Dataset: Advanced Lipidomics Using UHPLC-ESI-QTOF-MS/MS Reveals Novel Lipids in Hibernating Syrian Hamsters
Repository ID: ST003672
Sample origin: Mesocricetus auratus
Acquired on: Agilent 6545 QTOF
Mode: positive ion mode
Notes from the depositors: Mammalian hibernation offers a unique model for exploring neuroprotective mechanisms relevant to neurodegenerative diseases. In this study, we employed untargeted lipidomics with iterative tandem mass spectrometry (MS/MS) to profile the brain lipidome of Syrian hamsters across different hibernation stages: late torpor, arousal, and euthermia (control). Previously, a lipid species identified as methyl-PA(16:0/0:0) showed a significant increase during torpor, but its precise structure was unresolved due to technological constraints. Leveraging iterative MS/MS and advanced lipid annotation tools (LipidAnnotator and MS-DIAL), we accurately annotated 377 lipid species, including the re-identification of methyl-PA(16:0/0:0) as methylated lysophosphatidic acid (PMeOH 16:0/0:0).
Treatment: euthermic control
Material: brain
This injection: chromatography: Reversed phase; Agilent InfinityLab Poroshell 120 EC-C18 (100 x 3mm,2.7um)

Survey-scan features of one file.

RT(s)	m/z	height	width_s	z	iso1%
460	1644.019	9.4e2	8	1	107
460	962.563	8.3e2	5	-	-
460	254.138	7.3e2	109	-	-
460	939.542	7.1e2	7	-	-
460	1596.099	7.0e2	5	1	125
461	1528.036	5.6e3	6	1	102
461	868.617	5.4e3	7	1	55
461	802.477	4.1e3	6	1	52
461	1550.018	2.5e3	6	1	98
461	996.434	1.9e3	9	1	48
461	1572.000	1.7e3	6	1	100
461	1593.983	1.6e3	6	1	94
461	1600.056	1.5e3	10	1	92
461	848.479	1.4e3	10	1	53
461	1552.044	1.3e3	7	1	84
461	737.587	1.2e3	11	-	-
461	906.479	1.2e3	10	1	61
461	876.623	1.0e3	10	1	68
461	1201.738	7.8e2	4	-	-
461	171.155	7.6e2	28	-	-
461	1666.004	7.0e2	5	1	97
462	175.119	8.2e2	68	-	-
462	427.388	7.6e2	124	-	-
463	372.323	7.0e2	37	-	-
464	1590.050	7.2e2	4	1	82
465	772.629	2.6e3	9	1	57
465	1546.082	2.6e3	8	1	100
465	754.618	2.4e3	8	1	56
465	794.616	2.0e3	18	1	42
465	880.582	9.3e2	5	-	-
465	435.378	8.1e2	114	-	-
465	896.549	8.0e2	8	-	-
465	1568.067	7.7e2	7	1	100
466	726.587	6.0e3	9	1	59
466	858.600	4.9e3	9	1	56
466	916.653	2.0e3	9	1	66
466	709.580	6.9e2	5	-	-
467	1564.129	6.8e3	6	1	97
467	690.506	5.6e3	9	1	49
467	912.548	3.8e3	9	1	46
467	540.303	2.5e3	9	1	28
467	1514.114	2.4e3	8	1	102
467	844.541	1.6e3	8	1	47
467	708.576	9.4e2	10	-	-
467	1540.130	9.2e2	6	1	97
467	864.511	9.0e2	9	1	53
467	1586.113	8.5e2	4	1	109
467	856.653	7.5e2	6	1	65
467	853.521	7.5e2	9	2	98
467	870.598	7.4e2	16	-	-
468	886.554	6.2e3	9	1	53
468	889.529	4.0e3	9	1	50
468	950.509	1.4e3	9	1	62
468	779.545	1.3e3	8	2	90
468	911.553	1.0e3	14	-	-
468	968.556	7.7e2	7	-	-
469	721.550	2.8e3	11	1	49
469	922.564	1.4e3	8	-	-
469	992.498	1.2e3	11	1	63
469	857.511	1.1e3	19	-	-
469	712.488	1.1e3	12	-	-
469	600.324	1.0e3	10	-	-
469	922.630	7.0e2	7	-	-
470	798.644	4.0e3	9	1	49
470	748.528	3.8e3	8	1	45
470	780.634	3.3e3	9	1	64
470	820.627	2.5e3	9	1	51
470	620.572	2.5e3	14	1	48
470	1572.099	1.2e3	7	1	76
471	728.587	1.4e3	41	-	-
471	547.399	1.2e3	32	-	-
471	1022.449	1.0e3	10	1	78
471	815.547	8.8e2	17	-	-
471	428.377	7.5e2	103	-	-
472	826.606	2.4e3	8	1	52
472	768.551	1.0e3	13	1	62
472	828.485	8.1e2	11	-	-
472	923.567	6.9e2	7	-	-
473	856.506	2.0e3	21	-	-
473	916.504	1.8e3	8	1	49
473	878.491	1.1e3	23	1	60
473	100.112	7.8e2	54	-	-
474	605.453	1.7e3	33	1	45
474	461.286	1.4e3	101	-	-
474	717.577	1.4e3	10	1	48
474	629.549	1.1e3	9	1	60
474	178.126	9.0e2	27	-	-
474	876.492	8.4e2	15	-	-
475	942.491	8.7e2	18	-	-
476	522.597	6.1e3	20	1	40
476	821.584	3.8e3	15	-	-
476	112.112	1.1e3	99	-	-
476	654.602	1.0e3	19	1	60
476	882.631	7.7e2	8	-	-
477	445.368	6.9e3	9	1	31
478	762.590	2.6e3	13	1	47
478	582.556	1.3e3	9	1	54
479	749.614	1.4e3	11	1	56
479	968.499	7.7e2	14	-	-
480	738.504	2.8e3	10	1	41
